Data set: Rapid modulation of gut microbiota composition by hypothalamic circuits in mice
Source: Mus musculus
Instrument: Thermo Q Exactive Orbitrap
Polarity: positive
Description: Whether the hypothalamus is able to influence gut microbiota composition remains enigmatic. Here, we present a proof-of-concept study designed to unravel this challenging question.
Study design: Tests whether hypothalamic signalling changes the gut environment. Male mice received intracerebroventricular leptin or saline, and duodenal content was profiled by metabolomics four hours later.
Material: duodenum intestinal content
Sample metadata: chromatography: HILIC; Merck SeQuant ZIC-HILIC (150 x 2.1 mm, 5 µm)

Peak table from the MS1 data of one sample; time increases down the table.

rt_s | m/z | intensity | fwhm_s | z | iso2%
658 | 216.1230 | 2.2e5 | 29 | - | -
658 | 166.0792 | 2.2e5 | 19 | - | -
658 | 421.2287 | 1.7e5 | 10 | - | -
658 | 182.0304 | 1.7e5 | 58 | - | -
658 | 206.1175 | 1.5e5 | 42 | - | -
658 | 226.1072 | 1.4e5 | 48 | - | -
658 | 164.1069 | 1.4e5 | 42 | - | -
658 | 155.0687 | 1.4e5 | 48 | - | -
658 | 200.1281 | 1.2e5 | 26 | - | -
658 | 190.0862 | 9.3e4 | 16 | - | -
658 | 130.1087 | 9.0e4 | 26 | - | -
661 | 198.0873 | 1.8e6 | 10 | - | -
661 | 74.0965 | 1.7e6 | 35 | 1 | -
661 | 137.0458 | 1.4e6 | 112 | 1 | 11
661 | 82.0481 | 1.0e6 | 412 | 1 | -
661 | 133.0317 | 9.8e5 | 29 | - | -
661 | 83.0493 | 7.4e5 | 16 | - | -
661 | 152.0542 | 7.0e5 | 26 | - | -
661 | 520.5088 | 6.1e5 | 54 | 1 | -
661 | 188.1029 | 5.7e5 | 13 | - | -
661 | 87.0441 | 4.7e5 | 26 | - | -
661 | 146.9803 | 4.4e5 | 125 | - | -
661 | 105.0740 | 4.2e5 | 19 | - | -
661 | 444.2448 | 3.9e5 | 19 | - | -
661 | 127.0583 | 3.8e5 | 32 | - | -
661 | 118.0820 | 3.7e5 | 32 | - | -
661 | 116.1069 | 3.6e5 | 42 | - | -
661 | 196.1333 | 3.5e5 | 51 | - | -
661 | 129.1047 | 3.4e5 | 45 | - | -
661 | 147.0765 | 3.3e5 | 32 | - | -
661 | 144.0808 | 3.2e5 | 26 | - | -
661 | 197.1283 | 2.7e5 | 16 | - | -
661 | 230.1174 | 2.6e5 | 38 | - | -
661 | 192.1018 | 2.4e5 | 51 | - | -
661 | 177.1387 | 2.2e5 | 16 | - | -
661 | 131.1180 | 2.1e5 | 16 | - | -
661 | 205.0971 | 2.0e5 | 67 | - | -
661 | 116.0663 | 2.0e5 | 29 | - | -
661 | 161.1071 | 1.9e5 | 13 | - | -
661 | 195.1492 | 1.8e5 | 10 | - | -
661 | 128.1072 | 1.7e5 | 58 | - | -
661 | 157.1085 | 1.7e5 | 16 | - | -
661 | 135.0912 | 1.7e5 | 19 | - | -
661 | 142.0862 | 1.6e5 | 58 | - | -
661 | 155.1179 | 1.5e5 | 19 | - | -
661 | 329.3239 | 1.2e5 | 83 | - | -
661 | 155.0815 | 1.1e5 | 39 | - | -
661 | 69.0449 | 1.1e5 | 74 | - | -
661 | 154.0862 | 1.0e5 | 29 | - | -
661 | 149.0596 | 1.0e5 | 32 | - | -
661 | 152.1073 | 9.8e4 | 32 | - | -
661 | 209.0922 | 8.9e4 | 16 | - | -
661 | 169.0971 | 8.0e4 | 29 | - | -
661 | 173.1286 | 7.2e4 | 19 | - | -
665 | 347.1921 | 1.5e6 | 13 | - | -
665 | 402.2344 | 1.2e6 | 10 | - | -
665 | 215.0695 | 1.0e6 | 13 | - | -
665 | 245.1858 | 8.5e5 | 13 | - | -
665 | 203.1390 | 8.4e5 | 35 | 1 | -
665 | 432.2449 | 7.7e5 | 13 | - | -
665 | 79.0291 | 7.6e5 | 312 | - | -
665 | 147.1127 | 6.3e5 | 13 | - | -
665 | 485.2714 | 4.5e5 | 13 | - | -
665 | 204.1342 | 2.7e5 | 42 | - | -
665 | 288.1550 | 2.5e5 | 19 | - | -
665 | 83.0406 | 1.9e5 | 29 | - | -
665 | 368.2289 | 1.8e5 | 16 | - | -
665 | 502.4980 | 1.5e5 | 90 | - | -
665 | 616.3082 | 1.5e5 | 32 | - | -
665 | 201.1232 | 1.3e5 | 26 | - | -
665 | 67.0292 | 1.1e5 | 196 | - | -
665 | 195.1225 | 1.1e5 | 19 | - | -
665 | 124.0875 | 6.1e4 | 22 | - | -
668 | 213.1232 | 1.7e6 | 13 | 1 | -
668 | 333.1764 | 1.4e6 | 13 | - | -
668 | 90.0775 | 1.2e6 | 16 | - | -
668 | 388.2187 | 8.3e5 | 13 | - | -
668 | 502.2616 | 7.3e5 | 10 | - | -
668 | 258.1445 | 5.6e5 | 10 | - | -
668 | 306.1656 | 5.4e5 | 19 | - | -
668 | 90.0492 | 3.9e5 | 10 | - | -
668 | 359.1922 | 3.7e5 | 13 | - | -
668 | 117.0659 | 3.6e5 | 29 | - | -
668 | 377.2027 | 3.2e5 | 13 | - | -
668 | 375.1874 | 2.9e5 | 16 | - | -
668 | 371.1321 | 2.9e5 | 16 | - | -
668 | 314.1708 | 2.3e5 | 16 | - | -
668 | 758.5685 | 2.1e5 | 29 | 1 | -
668 | 496.3384 | 1.5e5 | 29 | - | -
668 | 114.0683 | 8.1e4 | 26 | - | -
668 | 107.0604 | 7.3e4 | 58 | - | -
671 | 217.1545 | 1.8e6 | 10 | - | -
671 | 91.0520 | 1.5e6 | 25 | 1 | -
671 | 331.1973 | 1.1e6 | 10 | - | -
671 | 560.3034 | 2.4e5 | 19 | - | -
671 | 89.0709 | 2.3e5 | 48 | - | -
671 | 227.1388 | 1.3e5 | 26 | - | -
671 | 782.5674 | 9.8e4 | 22 | - | -
674 | 304.1501 | 5.9e5 | 13 | - | -
674 | 276.1552 | 5.4e5 | 22 | - | -
674 | 132.1099 | 3.0e5 | 42 | - | -
674 | 495.3282 | 3.0e5 | 16 | - | -
674 | 83.0813 | 1.4e5 | 51 | - | -
674 | 83.0648 | 1.3e5 | 35 | - | -
674 | 404.2133 | 1.2e5 | 29 | - | -
674 | 131.1197 | 1.1e5 | 29 | - | -
677 | 170.0325 | 1.7e6 | 13 | - | -
677 | 264.1428 | 1.7e6 | 13 | - | -
677 | 90.0319 | 1.1e6 | 25 | - | -
677 | 87.0786 | 1.0e6 | 13 | - | -
677 | 72.0552 | 9.4e5 | 13 | - | -
677 | 83.0578 | 5.5e5 | 29 | - | -
677 | 360.1498 | 5.4e5 | 13 | - | -
677 | 115.0502 | 3.4e5 | 13 | - | -
677 | 90.0620 | 2.6e5 | 25 | - | -
677 | 90.0651 | 2.0e5 | 16 | - | -
677 | 92.0023 | 1.6e5 | 45 | - | -
677 | 90.0465 | 1.5e5 | 32 | - | -
677 | 93.0447 | 1.1e5 | 77 | - | -
680 | 110.0601 | 1.7e6 | 13 | - | -
680 | 90.0783 | 1.1e6 | 19 | - | -
680 | 125.0710 | 1.1e6 | 13 | - | -
680 | 175.1074 | 9.9e5 | 13 | - | -
680 | 83.0492 | 9.8e5 | 13 | - | -
680 | 81.0336 | 9.5e5 | 13 | - | -
680 | 90.0593 | 7.3e5 | 19 | - | -
680 | 121.0759 | 7.2e5 | 16 | - | -
680 | 98.0600 | 7.1e5 | 13 | - | -
680 | 96.0444 | 6.0e5 | 16 | - | -
680 | 90.0601 | 5.8e5 | 19 | - | -
680 | 109.0760 | 5.5e5 | 19 | - | -
680 | 106.0684 | 5.5e5 | 16 | - | -
680 | 182.1176 | 5.4e5 | 16 | - | -
680 | 76.0757 | 4.4e5 | 16 | - | -
680 | 348.1759 | 3.4e5 | 13 | - | -
680 | 149.0709 | 3.1e5 | 22 | - | -
680 | 123.1000 | 2.9e5 | 19 | - | -
680 | 135.0552 | 2.7e5 | 29 | - | -
680 | 97.0761 | 2.6e5 | 32 | - | -
680 | 180.1019 | 2.2e5 | 83 | - | -
680 | 141.1022 | 2.1e5 | 32 | - | -
680 | 145.0969 | 1.9e5 | 29 | - | -
680 | 80.0495 | 1.9e5 | 135 | - | -
680 | 170.0811 | 1.8e5 | 42 | - | -
680 | 233.1495 | 1.7e5 | 45 | - | -
680 | 146.0964 | 1.6e5 | 48 | - | -
680 | 435.2086 | 1.6e5 | 19 | - | -
680 | 103.0542 | 1.5e5 | 93 | - | -
680 | 82.0526 | 1.1e5 | 67 | - | -
684 | 363.1870 | 6.1e5 | 16 | - | -
684 | 182.9851 | 4.2e5 | 45 | - | -
684 | 317.1817 | 3.5e5 | 22 | - | -
684 | 407.2281 | 2.0e5 | 16 | - | -
687 | 76.0394 | 1.5e6 | 22 | - | -
687 | 173.0921 | 5.0e5 | 13 | - | -
687 | 188.1280 | 3.3e5 | 13 | - | -
687 | 173.0785 | 2.1e5 | 61 | - | -
687 | 176.0406 | 1.3e5 | 19 | - | -
687 | 139.0503 | 1.3e5 | 119 | - | -
687 | 155.1179 | 1.0e5 | 87 | - | -
690 | 64.0171 | 1.8e6 | 19 | 1 | -
690 | 122.0713 | 1.6e6 | 13 | - | -
690 | 130.0499 | 8.2e5 | 13 | - | -
690 | 153.9909 | 8.0e5 | 10 | - | -
690 | 90.9743 | 7.9e5 | 22 | - | -
690 | 156.9637 | 1.9e5 | 19 | - | -
693 | 770.8510 | 1.4e6 | 16 | - | -
693 | 199.9906 | 1.3e6 | 16 | - | -
693 | 106.0394 | 1.3e6 | 22 | - | -
693 | 269.9934 | 1.1e6 | 13 | - | -
693 | 202.0063 | 1.0e6 | 10 | - | -
693 | 228.9556 | 1.0e6 | 16 | - | -
693 | 838.8384 | 1.0e6 | 13 | 1 | -
693 | 105.0462 | 9.8e5 | 19 | - | -
693 | 444.9293 | 8.6e5 | 16 | - | -
693 | 65.0130 | 8.5e5 | 19 | - | -
693 | 499.9048 | 6.8e5 | 16 | 1 | -
693 | 90.9798 | 5.7e5 | 22 | - | -
693 | 337.9808 | 5.6e5 | 13 | - | -
693 | 176.0658 | 4.5e5 | 16 | - | -
693 | 473.9563 | 3.6e5 | 10 | - | -
693 | 105.0131 | 3.5e5 | 22 | - | -
693 | 105.0703 | 3.4e5 | 38 | - | -
693 | 405.9682 | 3.2e5 | 13 | - | -
693 | 90.9729 | 2.9e5 | 22 | - | -
693 | 648.8913 | 2.8e5 | 16 | - | -
693 | 90.9995 | 2.5e5 | 16 | - | -
693 | 716.8787 | 2.3e5 | 16 | - | -
693 | 90.9533 | 2.2e5 | 19 | - | -
693 | 162.0502 | 2.0e5 | 16 | - | -
693 | 541.9424 | 1.8e5 | 13 | - | -
693 | 105.0491 | 1.8e5 | 19 | - | -
693 | 112.0372 | 1.7e5 | 16 | - | -
693 | 210.0501 | 1.6e5 | 16 | - | -
693 | 160.0345 | 1.5e5 | 13 | - | -
693 | 246.1446 | 1.5e5 | 13 | - | -
693 | 140.0682 | 1.2e5 | 35 | - | -
693 | 133.0002 | 1.2e5 | 19 | - | -
693 | 243.9415 | 1.1e5 | 22 | - | -
693 | 73.7334 | 1.0e5 | 13 | - | -
